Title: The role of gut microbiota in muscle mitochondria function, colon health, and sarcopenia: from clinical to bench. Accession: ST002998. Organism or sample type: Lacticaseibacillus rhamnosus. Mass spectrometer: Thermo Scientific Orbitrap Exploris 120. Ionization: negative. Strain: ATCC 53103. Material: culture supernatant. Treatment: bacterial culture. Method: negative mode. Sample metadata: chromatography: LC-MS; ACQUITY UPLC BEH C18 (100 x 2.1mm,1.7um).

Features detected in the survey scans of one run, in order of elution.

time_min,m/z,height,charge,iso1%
3.26,656.3,1.0e5,-,-
3.26,485.2,9.3e4,-,-
3.26,824.4,9.3e4,-,-
3.26,622.3,5.6e4,-,-
3.26,740.4,5.3e4,-,-
3.27,209.1,6.8e5,-,-
3.27,403.2,4.4e5,-,-
3.27,233.1,3.1e5,-,-
3.27,398.2,2.6e5,-,-
3.27,218.1,2.1e5,-,-
3.27,724.4,2.0e5,1,33
3.27,486.2,1.5e5,-,-
3.27,616.3,1.3e5,-,-
3.27,106.0,8.9e4,-,-
3.27,488.2,8.6e4,-,-
3.27,354.1,8.4e4,-,-
3.27,659.4,7.6e4,-,-
3.27,542.2,7.0e4,-,-
3.27,658.9,6.9e4,-,-
3.27,92.0,6.3e4,-,-
3.27,887.4,6.0e4,-,-
3.27,547.2,5.1e4,-,-
3.27,198.2,4.8e4,-,-
3.27,347.1,4.8e4,-,-
3.27,446.2,4.4e4,-,-
3.27,609.2,3.3e4,-,-
3.28,489.2,1.4e6,1,26
3.28,590.3,1.1e6,1,28
3.28,246.1,9.9e5,-,-
3.28,159.0,8.2e5,-,-
3.28,365.2,6.5e5,-,-
3.28,315.1,4.2e5,-,-
3.28,756.4,3.8e5,1,45
3.28,606.3,2.4e5,1,31
3.28,264.1,2.4e5,-,-
3.28,270.1,2.1e5,-,-
3.28,480.2,1.3e5,-,-
3.28,424.2,1.3e5,-,-
3.28,810.4,1.2e5,-,-
3.28,109.0,9.2e4,-,-
3.28,539.2,7.7e4,-,-
3.28,184.1,7.1e4,-,-
3.28,861.4,6.8e4,1,45
3.28,310.1,6.6e4,-,-
3.28,713.4,5.8e4,-,-
3.28,661.3,3.6e4,-,-
3.28,563.2,3.4e4,-,-
3.29,127.1,4.4e5,-,-
3.29,468.2,3.4e5,-,-
3.29,529.3,3.4e5,-,-
3.29,459.2,2.7e5,1,19
3.29,324.2,1.5e5,-,-
3.29,693.3,1.3e5,-,-
3.29,386.2,1.1e5,-,-
3.29,381.1,8.1e4,-,-
3.29,425.2,6.7e4,-,-
3.29,827.4,6.0e4,-,-
3.29,148.0,4.6e4,-,-
3.30,223.0,1.3e5,-,-
3.30,415.2,9.8e4,-,-
3.31,225.1,6.9e5,1,14
3.31,241.1,5.7e5,-,-
3.31,448.2,4.2e5,1,36
3.31,391.2,4.1e5,-,-
3.31,320.1,1.6e5,-,-
3.31,192.0,1.6e5,-,-
3.31,426.2,1.4e5,-,-
3.31,396.2,1.2e5,-,-
3.31,176.1,1.1e5,-,-
3.33,469.2,1.0e6,1,20
3.33,406.2,8.4e5,1,22
3.33,540.2,8.1e5,1,20
3.33,287.1,7.9e5,-,-
3.33,677.3,6.5e5,1,26
3.33,580.3,6.5e5,1,33
3.33,327.2,5.4e5,1,16
3.33,574.3,5.3e5,-,-
3.33,397.1,4.9e5,-,-
3.33,343.2,4.8e5,-,-
3.33,317.2,4.2e5,-,-
3.33,671.3,4.1e5,1,39
3.33,454.2,3.9e5,-,-
3.33,340.1,3.8e5,-,-
3.33,296.1,3.6e5,-,-
3.33,384.2,3.3e5,-,-
3.33,208.1,2.4e5,-,-
3.33,305.0,2.3e5,-,-
3.33,516.2,2.2e5,1,24
3.33,530.3,2.0e5,-,-
3.33,515.2,1.9e5,-,-
3.33,281.2,1.8e5,-,-
3.33,834.4,1.8e5,1,35
3.33,573.3,1.7e5,-,-
3.33,691.3,1.6e5,-,-
3.33,275.1,1.6e5,-,-
3.33,182.0,1.6e5,-,-
3.33,438.2,1.5e5,-,-
3.33,472.2,1.2e5,-,-
3.33,512.3,1.2e5,-,-
3.33,569.2,1.1e5,-,-
3.33,646.3,1.0e5,-,-
3.33,316.1,9.8e4,-,-
3.33,814.4,8.6e4,-,-
3.33,457.2,8.5e4,-,-
3.33,284.3,6.7e4,-,-
3.33,535.2,6.6e4,-,-
3.33,422.2,5.8e4,-,-
3.33,311.1,5.7e4,-,-
3.33,476.2,5.6e4,-,-
3.33,549.2,5.3e4,-,-
3.33,689.3,4.7e4,-,-
3.33,615.3,3.6e4,-,-
3.33,537.2,3.3e4,-,-
3.34,357.2,1.4e6,-,-
3.34,188.1,1.2e6,1,23
3.34,216.1,1.1e6,-,-
3.34,358.2,8.9e5,1,27
3.34,443.2,7.7e5,-,-
3.34,363.1,5.2e5,-,-
3.34,299.1,3.9e5,-,-
3.34,247.1,3.1e5,1,26
3.34,453.2,3.0e5,-,-
3.34,523.2,3.0e5,-,-
3.34,337.1,2.8e5,-,-
3.34,279.1,2.1e5,-,-
3.34,336.1,1.7e5,-,-
3.34,353.1,1.7e5,-,-
3.34,94.0,7.5e4,-,-
3.34,86.0,6.1e4,-,-
3.34,253.2,4.4e4,-,-
3.34,333.1,3.8e4,-,-
3.35,307.1,8.7e5,-,-
3.35,289.1,7.7e5,-,-
3.35,430.2,5.8e5,1,15
3.35,214.1,5.7e5,-,-
3.35,636.3,4.1e5,1,37
3.35,274.1,3.6e5,-,-
3.35,436.2,3.4e5,-,-
3.35,276.1,3.3e5,-,-
3.35,83.0,3.3e5,-,-
3.35,342.1,3.0e5,-,-
3.35,323.1,3.0e5,-,-
3.35,571.3,2.4e5,1,33
3.35,253.0,2.2e5,-,-
3.35,271.1,2.0e5,-,-
3.35,220.1,1.8e5,-,-
3.35,400.2,1.8e5,-,-
3.35,560.3,1.7e5,-,-
3.35,642.3,1.6e5,-,-
3.35,486.3,1.5e5,-,-
3.35,250.1,7.2e4,-,-
3.35,295.1,5.1e4,-,-
3.35,474.2,4.5e4,-,-
3.36,172.0,9.5e5,-,-
3.36,286.2,8.2e5,-,-
3.36,329.1,7.3e5,1,14
3.36,301.1,6.1e5,-,-
3.36,762.3,3.5e5,1,60
3.36,1024.6,1.2e5,-,-
3.36,728.3,1.0e5,-,-
3.36,543.3,9.3e4,-,-
3.37,230.1,1.3e6,-,-
3.37,344.2,9.3e5,-,-
3.37,709.4,7.7e5,1,42
3.37,272.1,6.3e5,1,29
3.37,191.1,5.0e5,-,-
3.37,737.4,4.0e5,-,-
3.37,557.3,3.3e5,1,33
3.37,586.3,3.0e5,-,-
3.37,477.2,2.7e5,-,-
3.37,415.2,2.7e5,-,-
3.37,511.3,2.6e5,-,-
3.37,259.1,2.1e5,-,-
3.37,617.3,2.0e5,-,-
3.37,258.2,1.7e5,-,-
3.37,511.8,1.5e5,-,-
3.37,566.3,1.4e5,-,-
3.37,269.2,9.7e4,-,-
3.37,548.3,9.1e4,-,-
3.37,280.1,6.8e4,-,-
3.37,668.3,4.1e4,-,-
3.38,187.1,1.0e6,-,-
3.38,251.1,6.3e5,-,-
3.38,794.4,5.5e5,-,-
3.38,205.1,4.9e5,-,-
3.38,929.5,4.3e5,1,57
3.38,308.1,3.8e5,-,-
3.38,600.3,2.2e5,-,-
3.38,455.2,2.1e5,-,-
3.38,611.3,1.9e5,-,-
3.38,325.1,1.9e5,-,-
3.38,367.1,1.3e5,-,-
3.38,597.3,1.2e5,1,56
3.38,533.3,1.1e5,-,-
3.38,588.3,1.1e5,-,-
3.39,444.2,1.3e6,-,-
3.39,255.1,1.0e6,1,12
3.39,313.2,8.4e5,-,-
3.39,269.1,4.1e5,-,-
3.40,255.2,6.1e5,1,19
